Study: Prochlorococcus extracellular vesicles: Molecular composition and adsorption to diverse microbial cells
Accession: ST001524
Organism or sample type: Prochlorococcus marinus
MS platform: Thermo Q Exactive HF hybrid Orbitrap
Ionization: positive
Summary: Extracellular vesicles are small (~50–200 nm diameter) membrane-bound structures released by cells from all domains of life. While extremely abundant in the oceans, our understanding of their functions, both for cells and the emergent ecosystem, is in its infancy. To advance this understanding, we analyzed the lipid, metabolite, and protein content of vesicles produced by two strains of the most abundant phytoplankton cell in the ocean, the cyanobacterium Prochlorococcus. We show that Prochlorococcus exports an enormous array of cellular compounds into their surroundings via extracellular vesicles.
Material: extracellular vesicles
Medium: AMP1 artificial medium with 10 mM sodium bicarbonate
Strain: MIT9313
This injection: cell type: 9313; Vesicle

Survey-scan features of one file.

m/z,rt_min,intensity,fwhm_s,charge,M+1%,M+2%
300.202,19.24,6.7e4,6,-,-,-
155.129,19.24,4.4e4,7,-,-,-
142.123,19.26,3.7e4,32,-,-,-
153.113,19.26,3.6e4,29,-,-,-
339.345,19.29,3.8e4,10,-,-,-
249.185,19.29,3.8e4,19,-,-,-
578.835,19.34,4.3e4,110,-,-,-
209.052,19.35,3.9e4,25,-,-,-
137.090,19.37,3.7e4,25,-,-,-
588.869,19.40,3.9e4,8,-,-,-
542.875,19.42,4.5e4,107,-,-,-
520.877,19.42,4.5e4,170,-,-,-
271.008,19.42,3.9e4,11,-,-,-
253.965,19.43,3.9e4,10,-,-,-
386.950,19.46,1.1e5,335,-,-,-
113.046,19.46,4.3e4,9,-,-,-
504.900,19.48,8.4e4,147,-,-,-
202.180,19.48,4.3e4,20,-,-,-
192.138,19.48,3.8e4,7,-,-,-
101.108,19.48,3.6e4,29,-,-,-
470.921,19.50,3.8e4,16,-,-,-
654.783,19.59,4.4e4,41,-,-,-
271.282,19.59,4.4e4,40,-,-,-
604.846,19.59,3.6e4,7,-,-,-
442.912,19.61,1.7e5,324,-,-,-
476.888,19.61,6.6e4,127,-,-,-
165.077,19.61,6.5e4,10,-,-,-
692.737,19.61,3.6e4,10,-,-,-
142.052,19.62,2.4e5,424,-,-,-
458.889,19.62,8.0e4,119,-,-,-
344.228,19.62,4.7e4,10,-,-,-
225.196,19.62,3.9e4,30,-,-,-
588.869,19.62,3.8e4,8,-,-,-
621.806,19.64,4.0e4,55,-,-,-
154.005,19.64,3.9e4,43,-,-,-
388.254,19.65,3.8e4,15,-,-,-
363.946,19.67,4.6e4,172,-,-,-
146.118,19.67,4.1e4,27,-,-,-
158.027,19.68,5.1e4,30,-,-,-
153.102,19.68,4.6e4,35,-,-,-
183.088,19.68,4.2e4,43,-,-,-
172.153,19.68,3.8e4,39,-,-,-
221.128,19.68,3.6e4,14,-,-,-
212.074,19.70,4.5e4,8,-,-,-
444.910,19.73,5.9e4,271,-,-,-
100.059,19.73,3.7e4,11,-,-,-
415.211,19.73,3.7e4,7,-,-,-
101.108,19.75,3.7e4,18,-,-,-
443.913,19.76,5.2e4,268,-,-,-
132.077,19.76,4.4e4,32,-,-,-
318.994,19.76,4.2e4,24,-,-,-
505.901,19.76,4.1e4,56,-,-,-
167.047,19.78,5.9e4,360,-,-,-
249.185,19.78,4.8e4,70,-,-,-
139.050,19.78,4.0e4,84,-,-,-
232.119,19.78,4.0e4,21,-,-,-
117.102,19.79,4.4e4,37,-,-,-
142.123,19.79,4.4e4,16,-,-,-
105.074,19.79,3.5e4,23,-,-,-
140.015,19.81,3.7e4,37,-,-,-
236.128,19.83,3.6e4,12,-,-,-
102.055,19.84,3.8e4,28,-,-,-
506.898,19.84,3.6e4,44,-,-,-
122.097,19.86,3.8e4,15,-,-,-
521.845,19.87,6.2e4,168,-,-,-
172.072,19.89,4.5e4,37,-,-,-
242.000,19.92,4.0e4,16,-,-,-
336.326,19.92,3.8e4,5,-,-,-
176.093,19.95,3.5e5,401,-,-,-
96.081,19.95,4.2e4,24,-,-,-
692.739,19.95,4.1e4,49,-,-,-
562.858,19.97,7.7e4,137,-,-,-
180.061,19.97,7.1e4,381,-,-,-
339.345,19.97,4.2e4,57,-,-,-
202.180,19.97,4.1e4,68,-,-,-
223.977,19.97,3.9e4,10,-,-,-
167.082,19.97,3.8e4,15,-,-,-
384.927,19.98,3.8e4,11,-,-,-
208.133,20.00,3.7e4,13,-,-,-
271.008,20.01,4.0e4,30,-,-,-
241.019,20.01,3.8e4,11,-,-,-
146.081,20.03,3.6e4,23,-,-,-
86.084,20.05,4.6e4,18,-,-,-
124.076,20.05,4.2e4,80,-,-,-
158.096,20.06,3.9e4,43,-,-,-
142.119,20.08,4.7e4,24,-,-,-
96.081,20.08,3.9e4,20,-,-,-
656.777,20.08,3.8e4,18,-,-,-
154.072,20.08,3.7e4,14,-,-,-
138.055,20.09,3.9e4,10,-,-,-
587.453,20.09,3.8e4,8,-,-,-
107.061,20.11,4.0e4,25,-,-,-
102.055,20.11,3.8e4,18,-,-,-
400.931,20.12,1.4e5,316,-,-,-
698.744,20.12,3.7e4,8,-,-,-
163.123,20.12,3.6e4,18,-,-,-
187.126,20.14,3.6e4,13,-,-,-
165.064,20.17,1.5e5,8,-,-,-
193.065,20.17,4.6e4,17,-,-,-
113.046,20.19,4.2e4,20,-,-,-
101.108,20.19,3.8e4,10,-,-,-
162.103,20.20,4.4e4,151,-,-,-
541.877,20.22,5.5e4,152,-,-,-
436.907,20.23,2.4e5,185,-,-,-
464.894,20.25,4.5e4,18,-,-,-
613.804,20.26,7.0e4,141,-,-,-
111.079,20.28,3.6e4,8,-,-,-
342.960,20.31,6.8e4,115,-,-,-
278.972,20.31,4.2e4,20,-,-,-
157.028,20.33,1.7e5,402,-,-,-
678.760,20.33,4.4e4,37,-,-,-
388.254,20.34,7.4e4,10,-,-,-
164.093,20.34,7.4e4,9,-,-,-
277.967,20.34,4.0e4,30,-,-,-
733.752,20.34,3.6e4,19,-,-,-
438.905,20.36,4.2e4,40,-,-,-
86.084,20.36,4.0e4,11,-,-,-
775.730,20.38,3.8e4,17,-,-,-
578.835,20.38,3.7e4,23,-,-,-
556.852,20.39,8.8e4,117,-,-,-
619.808,20.39,7.7e4,168,-,-,-
344.228,20.39,5.2e4,9,-,-,-
299.949,20.39,4.0e4,43,-,-,-
92.071,20.39,3.6e4,9,-,-,-
483.926,20.39,3.6e4,14,-,-,-
872.707,20.42,3.7e4,21,-,-,-
339.345,20.42,3.6e4,16,-,-,-
242.000,20.44,4.2e4,31,-,-,-
207.073,20.44,4.1e4,10,-,-,-
140.015,20.44,3.6e4,25,-,-,-
117.070,20.46,6.1e4,321,-,-,-
159.066,20.46,3.8e4,28,-,-,-
356.279,20.46,3.8e4,44,-,-,-
142.086,20.47,4.2e4,15,-,-,-
717.774,20.50,4.1e4,81,-,-,-
157.108,20.50,3.5e4,9,-,-,-
597.826,20.52,1.2e5,156,-,-,-
181.041,20.52,4.5e4,58,-,-,-
279.159,20.52,3.8e4,41,-,-,-
157.170,20.52,3.8e4,7,-,-,-
163.123,20.52,3.7e4,14,-,-,-
144.102,20.54,3.6e4,18,-,-,-
118.065,20.55,3.7e5,291,-,-,-
112.062,20.55,7.9e4,26,-,-,-
117.103,20.55,4.2e4,129,-,-,-
122.097,20.55,3.8e4,15,-,-,-
359.139,20.55,3.6e4,12,-,-,-
144.081,20.57,4.5e4,15,-,-,-
163.075,20.58,6.4e4,409,-,-,-
153.113,20.58,4.9e4,28,-,-,-
87.067,20.62,7.2e4,329,-,-,-
280.984,20.62,3.6e4,8,-,-,-
231.116,20.63,2.2e5,157,1,20,-
164.093,20.63,7.3e4,12,-,-,-
133.061,20.63,5.0e4,39,-,-,-
135.077,20.63,4.1e4,17,-,-,-
157.108,20.65,3.9e4,40,-,-,-
184.030,20.65,3.7e4,25,-,-,-
215.093,20.66,1.7e5,143,-,-,-
165.071,20.68,4.0e5,25,-,-,-
86.084,20.68,6.6e4,143,-,-,-
96.081,20.68,4.2e4,55,-,-,-
124.051,20.69,7.9e4,296,-,-,-
193.065,20.69,3.7e4,13,-,-,-
111.067,20.71,3.3e5,388,-,-,-
344.228,20.72,7.9e4,5,-,-,-
187.098,20.72,5.3e4,138,-,-,-
241.155,20.72,5.0e4,192,-,-,-
610.184,20.72,4.7e4,254,-,-,-
172.153,20.72,4.7e4,14,-,-,-
138.086,20.72,4.1e4,16,-,-,-
146.081,20.72,3.6e4,17,-,-,-
158.096,20.72,3.6e4,15,-,-,-
538.163,20.72,3.6e4,18,-,-,-
147.113,20.74,4.3e4,137,-,-,-
139.050,20.76,4.7e4,113,-,-,-
118.061,20.76,3.5e4,14,-,-,-
127.070,20.77,3.7e4,22,-,-,-
160.133,20.79,4.5e4,144,-,-,-
447.347,20.79,3.9e4,8,-,-,-
377.960,20.79,3.7e4,9,-,-,-
101.108,20.80,3.9e4,24,-,-,-
146.118,20.80,3.8e4,22,-,-,-
261.014,20.82,6.0e4,237,-,-,-
111.079,20.82,4.3e4,14,-,-,-
236.128,20.82,3.9e4,38,-,-,-
126.055,20.82,3.6e4,13,-,-,-
277.976,20.82,3.5e4,14,-,-,-
120.056,20.83,1.1e5,377,-,-,-
102.092,20.83,7.9e4,509,-,-,-
133.076,20.83,5.8e4,267,-,-,-
154.005,20.83,3.7e4,10,-,-,-
156.113,20.85,3.8e4,29,-,-,-
231.983,20.85,3.6e4,11,-,-,-
107.061,20.87,4.8e4,152,-,-,-
158.096,20.87,3.7e4,10,-,-,-
246.038,20.87,3.7e4,45,-,-,-
635.785,20.88,5.6e4,157,-,-,-
142.123,20.88,4.2e4,36,-,-,-
144.081,20.88,3.7e4,9,-,-,-
478.882,20.90,1.4e5,152,-,-,-
212.164,20.90,5.3e4,118,-,-,-
656.779,20.90,4.6e4,97,-,-,-
142.119,20.90,4.2e4,29,-,-,-
149.071,20.90,4.0e4,8,-,-,-
90.055,20.91,7.1e4,199,-,-,-
437.909,20.91,4.8e4,147,-,-,-
99.069,20.91,4.7e4,227,-,-,-
124.076,20.91,4.6e4,55,-,-,-
775.731,20.91,4.5e4,59,-,-,-
501.861,20.94,8.5e4,167,-,-,-
438.905,20.94,3.8e4,11,-,-,-
277.967,20.94,3.7e4,16,-,-,-
140.015,20.96,4.2e4,6,-,-,-
655.783,20.96,4.0e4,38,-,-,-
128.118,20.98,1.5e5,7,-,-,-
113.046,20.99,4.6e4,54,-,-,-
191.104,21.01,1.1e5,568,-,-,-
500.863,21.01,8.9e4,169,-,-,-
456.840,21.01,8.0e4,98,-,-,-
796.712,21.01,7.3e4,145,1,52,58
178.109,21.01,4.3e4,124,-,-,-
118.061,21.01,4.1e4,38,-,-,-
174.087,21.01,3.8e4,15,-,-,-
711.781,21.02,5.8e4,129,-,-,-
196.108,21.02,3.8e4,28,-,-,-
377.960,21.04,4.3e4,15,-,-,-
678.761,21.05,4.3e4,23,-,-,-
224.011,21.05,3.8e4,16,-,-,-
695.803,21.07,5.1e4,113,-,-,-
277.967,21.09,4.7e4,67,-,-,-
733.753,21.09,4.0e4,13,-,-,-
774.732,21.12,9.7e4,113,-,-,-
275.934,21.13,1.2e5,155,-,-,-
316.961,21.15,4.8e5,178,-,-,-
165.071,21.15,3.9e5,119,-,-,-
373.911,21.15,3.6e5,140,-,-,-
259.957,21.15,1.5e5,144,-,-,-
599.825,21.15,6.7e4,145,-,-,-
468.923,21.15,3.7e4,37,-,-,-
494.859,21.15,3.6e4,18,-,-,-
359.931,21.18,2.3e5,144,-,-,-
122.097,21.18,3.6e4,9,-,-,-
153.066,21.20,4.9e4,240,-,-,-
550.806,21.21,1.3e5,126,-,-,-
222.018,21.21,6.0e4,185,-,-,-
245.186,21.21,4.5e4,41,-,-,-
92.071,21.21,4.1e4,21,-,-,-
149.071,21.21,3.7e4,22,-,-,-
776.728,21.23,6.4e4,126,-,-,-
202.180,21.23,4.8e4,17,-,-,-
104.090,21.23,4.5e4,12,-,-,-
888.684,21.24,3.7e4,12,-,-,-
399.890,21.26,7.4e4,147,-,-,-
392.288,21.26,3.8e4,7,-,-,-
271.282,21.26,3.7e4,34,-,-,-
188.093,21.29,4.9e4,158,-,-,-
180.077,21.29,4.6e4,46,-,-,-
167.081,21.29,3.9e4,13,-,-,-
164.093,21.31,7.3e4,30,-,-,-
111.079,21.31,3.7e4,13,-,-,-
477.880,21.32,4.8e5,151,-,-,-
438.905,21.32,4.2e4,36,-,-,-
541.877,21.32,4.0e4,24,-,-,-
542.875,21.32,3.9e4,28,-,-,-
299.949,21.34,4.7e4,38,-,-,-
135.067,21.35,1.6e5,415,-,-,-
438.864,21.35,7.8e4,92,-,-,-
133.061,21.35,4.4e4,28,-,-,-
158.096,21.35,4.1e4,20,-,-,-
113.046,21.35,3.6e4,20,-,-,-
430.862,21.37,2.1e5,118,-,-,-
177.958,21.37,5.3e4,190,-,-,-
444.910,21.37,4.1e4,25,-,-,-
146.081,21.37,3.7e4,31,-,-,-
217.107,21.37,3.6e4,22,-,-,-
556.811,21.38,2.7e5,140,-,-,-
479.878,21.38,1.6e5,137,-,-,-
163.123,21.38,4.9e4,90,-,-,-
535.831,21.40,1.2e5,110,-,-,-
496.833,21.40,4.5e4,8,-,-,-
142.123,21.40,4.3e4,70,-,-,-
798.708,21.40,3.8e4,25,-,-,-
209.103,21.40,3.7e4,8,-,-,-
790.709,21.42,6.6e4,121,-,-,-
102.075,21.42,6.0e4,226,-,-,-
318.994,21.42,5.8e4,131,-,-,-
632.819,21.42,4.8e4,71,-,-,-
554.817,21.42,4.2e4,26,-,-,-
493.858,21.43,1.9e5,150,-,-,-
768.735,21.43,6.8e4,83,-,-,-
753.755,21.43,4.4e4,63,-,-,-
677.765,21.43,4.3e4,44,-,-,-
717.774,21.43,3.7e4,30,-,-,-
252.144,21.43,3.6e4,10,-,-,-
557.813,21.45,7.8e4,126,-,-,-
598.827,21.45,5.8e4,179,-,-,-
111.079,21.45,3.6e4,11,-,-,-
172.153,21.45,3.6e4,46,-,-,-
536.829,21.46,1.4e5,110,-,-,-
654.785,21.46,1.2e5,130,-,-,-
558.810,21.46,8.2e4,92,-,-,-
528.839,21.46,7.6e4,68,-,-,-
172.072,21.46,5.0e4,108,-,-,-
132.077,21.46,4.9e4,177,-,-,-
171.088,21.46,4.7e4,143,-,-,-
218.931,21.46,4.0e4,36,-,-,-
129.077,21.48,2.5e5,391,-,-,-
416.881,21.48,1.8e5,114,-,-,-
391.284,21.48,1.4e5,99,-,-,-
313.143,21.48,4.8e4,222,-,-,-
162.103,21.48,4.5e4,66,-,-,-
172.133,21.48,4.3e4,109,-,-,-
239.021,21.48,4.0e4,22,-,-,-
92.071,21.48,3.9e4,45,-,-,-
236.076,21.49,8.2e4,10,-,-,-
194.085,21.49,6.5e4,46,-,-,-
648.786,21.49,5.7e4,114,-,-,-
872.707,21.49,5.2e4,78,-,-,-
164.930,21.49,4.1e4,72,-,-,-
187.126,21.49,3.8e4,25,-,-,-
279.159,21.49,3.7e4,78,-,-,-
746.762,21.49,3.6e4,17,-,-,-
316.907,21.51,1.0e5,125,-,-,-
149.023,21.51,9.5e4,164,-,-,-
420.332,21.51,7.7e4,13,-,-,-
244.263,21.51,7.4e4,11,-,-,-
670.765,21.51,6.4e4,98,-,-,-
812.685,21.51,5.9e4,146,-,-,-
698.745,21.51,4.8e4,45,-,-,-
339.345,21.51,4.8e4,13,-,-,-
104.090,21.51,4.4e4,7,-,-,-
499.862,21.53,2.9e5,178,-,-,-
480.830,21.53,5.4e4,57,-,-,-
95.050,21.53,5.1e4,23,-,-,-
84.012,21.53,3.8e4,75,-,-,-
534.830,21.54,3.8e5,127,-,-,-
177.077,21.54,5.6e4,224,-,-,-
181.052,21.54,4.2e4,70,-,-,-
678.762,21.54,3.9e4,27,-,-,-
113.060,21.56,5.8e4,232,-,-,-
236.995,21.57,6.9e4,132,-,-,-
157.108,21.57,3.7e4,22,-,-,-
415.885,21.59,1.8e5,116,-,-,-
223.033,21.60,4.0e4,43,-,-,-
197.117,21.60,4.0e4,16,-,-,-
135.077,21.60,3.6e4,8,-,-,-
101.035,21.62,9.9e4,219,-,-,-
512.861,21.62,6.6e4,82,-,-,-
754.753,21.62,5.7e4,104,-,-,-
206.008,21.62,4.0e4,15,-,-,-
146.081,21.62,3.6e4,32,-,-,-
208.133,21.62,3.6e4,13,-,-,-
85.051,21.64,1.1e5,252,-,-,-
752.752,21.64,9.5e4,106,-,-,-
153.102,21.64,4.3e4,110,-,-,-
635.785,21.64,3.8e4,37,-,-,-
338.890,21.64,3.6e4,10,-,-,-
246.037,21.65,4.4e4,68,-,-,-
174.077,21.65,3.7e4,32,-,-,-
537.166,21.67,5.9e4,602,-,-,-
155.118,21.67,4.7e4,232,-,-,-
142.086,21.67,4.0e4,73,-,-,-
100.040,21.68,6.8e4,213,-,-,-
190.050,21.68,4.4e4,106,-,-,-
127.070,21.71,3.6e4,7,-,-,-
133.061,21.75,4.2e4,9,-,-,-
96.056,21.76,2.1e5,522,-,-,-
180.159,21.76,7.7e4,197,-,-,-
118.061,21.76,4.6e4,45,-,-,-
164.093,21.78,7.8e4,86,-,-,-
212.074,21.78,5.6e4,25,-,-,-
336.326,21.78,4.8e4,11,-,-,-
226.053,21.78,3.8e4,10,-,-,-
775.731,21.78,3.6e4,9,-,-,-
123.067,21.79,4.3e5,416,-,-,-
572.789,21.79,1.2e5,138,-,-,-
161.082,21.79,1.1e5,416,-,-,-
142.119,21.79,4.1e4,85,-,-,-
176.082,21.79,3.8e4,24,-,-,-
96.045,21.81,1.8e5,641,-,-,-
158.027,21.82,5.6e4,141,-,-,-
232.119,21.82,4.1e4,47,-,-,-
146.117,21.82,3.5e4,21,-,-,-
282.973,21.84,8.2e4,136,-,-,-
209.103,21.84,4.3e4,32,-,-,-
225.196,21.84,3.7e4,29,-,-,-
172.153,21.84,3.6e4,44,-,-,-
142.061,21.86,4.2e5,379,-,-,-
228.069,21.86,8.9e4,219,-,-,-
216.085,21.86,7.6e4,31,-,-,-
124.076,21.86,4.0e4,87,-,-,-
158.096,21.86,3.9e4,32,-,-,-
123.055,21.87,1.1e5,298,-,-,-
91.051,21.87,1.0e5,243,-,-,-
210.072,21.87,4.1e4,39,-,-,-
101.116,21.87,4.0e4,32,-,-,-
149.071,21.87,3.9e4,32,-,-,-
194.092,21.87,3.7e4,11,-,-,-
130.061,21.89,1.6e5,237,-,-,-
